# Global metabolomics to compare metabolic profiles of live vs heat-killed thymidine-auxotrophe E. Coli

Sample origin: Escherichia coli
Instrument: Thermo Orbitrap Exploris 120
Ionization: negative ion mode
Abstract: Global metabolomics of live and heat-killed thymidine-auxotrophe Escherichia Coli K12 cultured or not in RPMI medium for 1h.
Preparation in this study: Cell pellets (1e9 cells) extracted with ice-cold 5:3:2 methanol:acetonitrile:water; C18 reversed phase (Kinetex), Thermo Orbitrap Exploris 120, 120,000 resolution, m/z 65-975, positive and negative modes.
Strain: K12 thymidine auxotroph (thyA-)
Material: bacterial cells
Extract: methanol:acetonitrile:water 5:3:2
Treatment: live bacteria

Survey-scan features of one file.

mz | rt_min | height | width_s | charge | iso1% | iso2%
65.260 | 3.41 | 2.6e5 | 21 | - | - | -
280.047 | 3.41 | 1.6e5 | 15 | - | - | -
365.289 | 3.41 | 1.3e5 | 2 | - | - | -
355.029 | 3.41 | 1.3e5 | 5 | - | - | -
774.465 | 3.41 | 1.3e5 | 7 | - | - | -
162.866 | 3.41 | 1.2e5 | 8 | - | - | -
835.582 | 3.41 | 1.2e5 | 8 | - | - | -
631.365 | 3.41 | 8.3e4 | 8 | - | - | -
523.341 | 3.41 | 8.2e4 | 6 | - | - | -
691.529 | 3.41 | 6.9e4 | 3 | - | - | -
715.423 | 3.41 | 1.6e5 | 24 | - | - | -
345.175 | 3.41 | 1.5e5 | 1 | - | - | -
753.647 | 3.41 | 1.4e5 | 11 | - | - | -
315.254 | 3.41 | 1.1e5 | 14 | - | - | -
511.334 | 3.41 | 1.1e5 | 2 | - | - | -
202.997 | 3.41 | 7.5e4 | 2 | - | - | -
120.032 | 3.41 | 5.4e5 | 95 | - | - | -
127.341 | 3.41 | 1.6e5 | 4 | - | - | -
480.119 | 3.41 | 7.3e4 | 2 | - | - | -
751.586 | 3.42 | 6.0e5 | 35 | - | - | -
657.457 | 3.42 | 1.4e5 | 5 | - | - | -
329.288 | 3.42 | 1.1e5 | 6 | - | - | -
618.485 | 3.42 | 1.1e5 | 6 | - | - | -
377.299 | 3.42 | 1.0e5 | 4 | - | - | -
171.048 | 3.42 | 9.9e4 | 3 | - | - | -
389.296 | 3.42 | 9.2e4 | 2 | - | - | -
489.264 | 3.42 | 9.0e4 | 2 | - | - | -
97.328 | 3.42 | 8.1e4 | 9 | - | - | -
145.033 | 3.42 | 7.8e4 | 3 | - | - | -
150.887 | 3.42 | 7.8e4 | 2 | - | - | -
597.447 | 3.42 | 1.2e5 | 11 | - | - | -
91.816 | 3.42 | 1.1e5 | 5 | - | - | -
137.024 | 3.42 | 1.0e5 | 9 | - | - | -
280.051 | 3.42 | 8.8e4 | 4 | - | - | -
798.559 | 3.42 | 8.6e4 | 3 | - | - | -
126.905 | 3.42 | 8.0e4 | 2 | - | - | -
673.481 | 3.43 | 8.6e4 | 2 | - | - | -
128.035 | 3.43 | 1.1e5 | 5 | - | - | -
708.581 | 3.43 | 8.9e4 | 11 | - | - | -
279.054 | 3.43 | 7.5e4 | 4 | - | - | -
